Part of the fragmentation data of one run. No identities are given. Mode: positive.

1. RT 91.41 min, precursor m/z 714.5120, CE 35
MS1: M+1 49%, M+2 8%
peak_mz = [255.206, 366.325, 413.508, 489.270, 557.052, 573.280, 589.739, 591.399, 660.778, 677.838, 679.074, 682.602, 696.304, 697.466]
y = [300, 385, 200, 481, 211, 282, 293, 640, 266, 506, 505, 364, 999, 820]

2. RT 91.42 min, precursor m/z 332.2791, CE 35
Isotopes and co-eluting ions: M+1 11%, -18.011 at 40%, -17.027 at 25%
peak_mz = [150.844, 182.959, 198.893, 203.071, 207.119, 225.188, 243.067, 269.217, 279.295, 297.143, 300.374, 301.136, 314.029, 315.117]
y = [107, 171, 95, 128, 155, 127, 116, 209, 350, 179, 176, 149, 999, 886]

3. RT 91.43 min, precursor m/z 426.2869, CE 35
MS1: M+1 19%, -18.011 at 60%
peak_mz = [268.807, 281.268, 295.082, 324.322, 335.045, 339.157, 372.818, 381.131, 382.990, 385.298, 391.305, 395.095, 408.173, 409.266]
y = [203, 303, 359, 465, 519, 239, 247, 342, 269, 304, 392, 219, 999, 222]

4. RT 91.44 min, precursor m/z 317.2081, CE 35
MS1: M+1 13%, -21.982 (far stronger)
peak_mz = [156.897, 165.191, 207.046, 229.973, 245.798, 265.758, 268.156, 273.108, 279.948, 289.267, 299.092]
y = [50, 340, 135, 220, 295, 159, 67, 220, 273, 181, 999]

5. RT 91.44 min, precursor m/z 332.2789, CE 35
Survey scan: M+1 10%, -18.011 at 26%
peak_mz = [195.031, 200.181, 237.180, 239.067, 240.921, 261.244, 277.347, 279.215, 291.042, 296.736, 301.032, 314.273, 315.127, 324.153]
y = [243, 199, 221, 334, 374, 298, 189, 743, 268, 534, 586, 925, 999, 179]

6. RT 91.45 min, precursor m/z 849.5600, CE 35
peak_mz = [464.176, 649.247, 689.977, 691.530, 718.395, 730.469, 731.491, 744.117, 748.445, 812.707, 813.512, 830.426, 831.381, 832.380]
y = [284, 183, 305, 514, 326, 588, 790, 226, 172, 277, 484, 999, 814, 496]

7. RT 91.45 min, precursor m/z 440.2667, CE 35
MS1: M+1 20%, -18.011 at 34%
peak_mz = [144.972, 153.060, 233.194, 294.304, 294.956, 346.034, 353.312, 385.941, 386.787, 405.374, 409.365, 421.081, 422.283, 423.395]
y = [78, 64, 68, 87, 90, 88, 207, 139, 117, 155, 115, 109, 999, 126]

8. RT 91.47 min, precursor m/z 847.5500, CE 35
peak_mz = [606.333, 607.423, 646.632, 647.395, 689.443, 706.323, 728.251, 729.248, 732.607, 746.475, 747.506, 810.914, 828.871, 829.725]
y = [71, 66, 323, 112, 120, 140, 145, 92, 56, 999, 765, 155, 257, 370]

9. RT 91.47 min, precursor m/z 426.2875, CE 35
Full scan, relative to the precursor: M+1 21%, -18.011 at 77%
peak_mz = [202.155, 274.781, 339.355, 356.975, 367.237, 369.734, 373.455, 377.007, 385.190, 388.143, 390.785, 407.443, 408.170, 409.297]
y = [69, 51, 63, 45, 62, 51, 59, 119, 263, 48, 105, 340, 999, 127]

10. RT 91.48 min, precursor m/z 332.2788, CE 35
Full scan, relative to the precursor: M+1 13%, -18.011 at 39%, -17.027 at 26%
peak_mz = [141.034, 209.196, 227.160, 241.143, 259.261, 261.192, 274.232, 279.188, 283.106, 285.157, 285.957, 296.257, 314.176, 315.008]
y = [164, 121, 291, 117, 141, 232, 131, 354, 362, 97, 96, 142, 999, 486]

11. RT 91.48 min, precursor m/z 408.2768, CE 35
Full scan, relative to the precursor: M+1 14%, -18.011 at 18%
peak_mz = [148.816, 161.179, 175.047, 252.092, 265.259, 336.215, 340.834, 355.169, 359.244, 367.422, 373.408, 377.117, 390.436, 391.309]
y = [196, 92, 91, 87, 476, 132, 332, 452, 315, 306, 294, 269, 999, 246]

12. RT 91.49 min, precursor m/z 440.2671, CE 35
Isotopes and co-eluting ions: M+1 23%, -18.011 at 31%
peak_mz = [177.053, 253.255, 277.341, 280.835, 295.234, 323.933, 338.404, 343.079, 346.311, 353.313, 357.151, 394.178, 405.024, 422.150]
y = [215, 145, 171, 144, 143, 174, 351, 157, 235, 247, 286, 152, 156, 999]

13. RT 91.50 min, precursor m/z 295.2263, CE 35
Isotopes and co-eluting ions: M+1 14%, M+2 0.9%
peak_mz = [122.957, 139.006, 153.078, 196.971, 211.089, 221.210, 237.208, 239.190, 253.025, 255.191, 261.126, 277.299, 279.097]
y = [13, 20, 21, 47, 12, 39, 39, 70, 12, 19, 26, 27, 999]

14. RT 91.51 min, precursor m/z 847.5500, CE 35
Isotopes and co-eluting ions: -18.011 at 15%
peak_mz = [606.338, 607.478, 646.354, 647.050, 706.627, 728.440, 729.449, 732.503, 746.498, 747.548, 792.283, 810.540, 828.581, 829.566]
y = [110, 110, 483, 95, 197, 187, 335, 136, 999, 707, 93, 123, 611, 287]

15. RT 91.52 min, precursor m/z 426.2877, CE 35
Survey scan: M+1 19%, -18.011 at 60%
peak_mz = [147.004, 245.110, 298.071, 308.108, 332.269, 339.344, 360.164, 362.202, 390.257, 391.119, 395.375, 407.455, 408.218, 409.268]
y = [166, 131, 108, 109, 154, 191, 104, 102, 182, 279, 179, 269, 999, 465]

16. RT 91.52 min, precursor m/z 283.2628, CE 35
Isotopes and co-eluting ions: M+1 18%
peak_mz = [100.897, 109.066, 114.897, 122.872, 135.049, 138.858, 148.930, 151.032, 177.060, 191.220, 213.113, 225.185, 247.289, 265.167]
y = [58, 36, 52, 38, 102, 33, 91, 42, 37, 54, 42, 111, 327, 999]

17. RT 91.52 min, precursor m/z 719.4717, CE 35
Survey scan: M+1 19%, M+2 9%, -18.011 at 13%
peak_mz = [333.111, 353.241, 389.277, 409.308, 436.464, 576.923, 577.640, 588.491, 605.105, 619.501, 663.266, 673.788, 701.437, 702.635]
y = [121, 205, 219, 371, 125, 117, 98, 240, 185, 133, 83, 88, 999, 231]

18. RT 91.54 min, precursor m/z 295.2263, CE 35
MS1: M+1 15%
peak_mz = [135.172, 168.876, 181.106, 193.230, 197.108, 221.119, 223.253, 237.254, 239.149, 241.055, 255.162, 277.182, 279.245, 281.209]
y = [16, 16, 20, 29, 51, 56, 18, 33, 107, 13, 29, 36, 999, 21]

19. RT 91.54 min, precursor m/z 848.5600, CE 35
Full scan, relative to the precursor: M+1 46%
peak_mz = [647.790, 672.443, 690.538, 707.376, 708.487, 730.543, 747.554, 748.541, 787.362, 794.589, 812.564, 829.588, 830.505, 831.504]
y = [135, 90, 547, 112, 75, 260, 288, 127, 75, 172, 423, 198, 999, 510]

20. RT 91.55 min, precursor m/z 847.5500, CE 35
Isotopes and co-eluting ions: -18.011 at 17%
peak_mz = [573.213, 605.340, 646.548, 647.402, 689.474, 706.706, 729.459, 746.576, 747.534, 757.512, 810.391, 811.288, 828.367, 829.289]
y = [98, 81, 589, 461, 98, 170, 186, 868, 999, 69, 184, 125, 468, 236]

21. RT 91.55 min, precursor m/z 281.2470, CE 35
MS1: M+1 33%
peak_mz = [94.985, 149.026, 151.076, 169.063, 183.003, 189.055, 203.216, 205.178, 221.098, 223.204, 239.164, 245.205, 250.074, 263.228]
y = [83, 73, 83, 256, 120, 75, 66, 66, 104, 156, 359, 801, 80, 999]

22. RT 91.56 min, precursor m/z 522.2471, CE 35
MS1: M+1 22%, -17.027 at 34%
peak_mz = [274.271, 292.919, 417.318, 421.445, 449.453, 477.516, 487.225, 503.465, 504.506, 505.127]
y = [38, 11, 53, 13, 15, 13, 25, 231, 139, 999]

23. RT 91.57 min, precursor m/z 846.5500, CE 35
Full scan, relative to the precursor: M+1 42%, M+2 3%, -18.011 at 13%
peak_mz = [566.383, 591.814, 606.412, 646.498, 706.462, 714.708, 728.317, 729.122, 732.139, 746.393, 747.047, 808.048, 810.496, 828.438]
y = [60, 43, 130, 639, 221, 53, 445, 37, 41, 999, 66, 35, 268, 901]

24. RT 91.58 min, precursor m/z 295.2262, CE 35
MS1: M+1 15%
peak_mz = [108.991, 139.026, 182.933, 197.119, 211.052, 221.228, 237.259, 239.181, 251.307, 253.151, 255.255, 261.311, 277.200, 279.164]
y = [16, 31, 24, 50, 18, 47, 82, 98, 16, 17, 24, 22, 15, 999]

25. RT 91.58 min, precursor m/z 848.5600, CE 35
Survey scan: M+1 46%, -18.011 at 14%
peak_mz = [647.266, 648.497, 690.308, 707.419, 729.544, 730.602, 747.591, 748.639, 787.410, 794.753, 812.476, 829.516, 830.558, 831.529]
y = [91, 78, 675, 140, 139, 335, 252, 120, 97, 197, 382, 308, 999, 443]

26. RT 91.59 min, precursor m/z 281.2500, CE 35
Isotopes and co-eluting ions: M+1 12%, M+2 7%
peak_mz = [95.025, 108.996, 163.087, 168.967, 182.934, 204.965, 221.142, 223.176, 235.085, 236.964, 239.289, 245.196, 260.080, 263.219]
y = [64, 45, 67, 135, 98, 69, 85, 118, 57, 40, 161, 675, 49, 999]

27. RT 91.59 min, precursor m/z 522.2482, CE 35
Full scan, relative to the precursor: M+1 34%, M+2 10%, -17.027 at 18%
peak_mz = [285.324, 293.184, 294.212, 295.153, 385.154, 462.048, 478.155, 491.336, 503.449, 505.069]
y = [11, 46, 12, 15, 27, 11, 14, 14, 126, 999]

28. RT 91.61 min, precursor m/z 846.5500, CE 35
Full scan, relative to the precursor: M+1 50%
peak_mz = [563.165, 606.376, 646.408, 688.639, 706.334, 728.330, 746.545, 763.817, 792.411, 804.719, 810.411, 827.912, 828.547, 831.238]
y = [24, 96, 535, 79, 70, 343, 999, 64, 67, 47, 201, 173, 541, 46]

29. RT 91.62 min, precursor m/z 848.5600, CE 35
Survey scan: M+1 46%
peak_mz = [359.255, 553.599, 690.424, 727.270, 729.689, 730.535, 746.555, 747.643, 793.984, 794.603, 812.525, 829.986, 830.681, 831.457]
y = [65, 103, 654, 94, 98, 511, 77, 257, 72, 149, 641, 652, 999, 350]

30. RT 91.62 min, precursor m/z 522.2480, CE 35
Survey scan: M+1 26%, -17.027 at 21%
peak_mz = [276.176, 330.151, 349.059, 383.749, 384.961, 427.265, 438.040, 455.243, 458.390, 486.006, 496.559, 503.451, 504.605, 505.317]
y = [14, 14, 14, 20, 29, 13, 21, 19, 13, 18, 12, 51, 298, 999]

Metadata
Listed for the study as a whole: food metagenome, blank sample
Mass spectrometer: LTQ-FT (Thermo Fisher Scientific)
Run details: food: Tofu; organism: food metagenome
Title: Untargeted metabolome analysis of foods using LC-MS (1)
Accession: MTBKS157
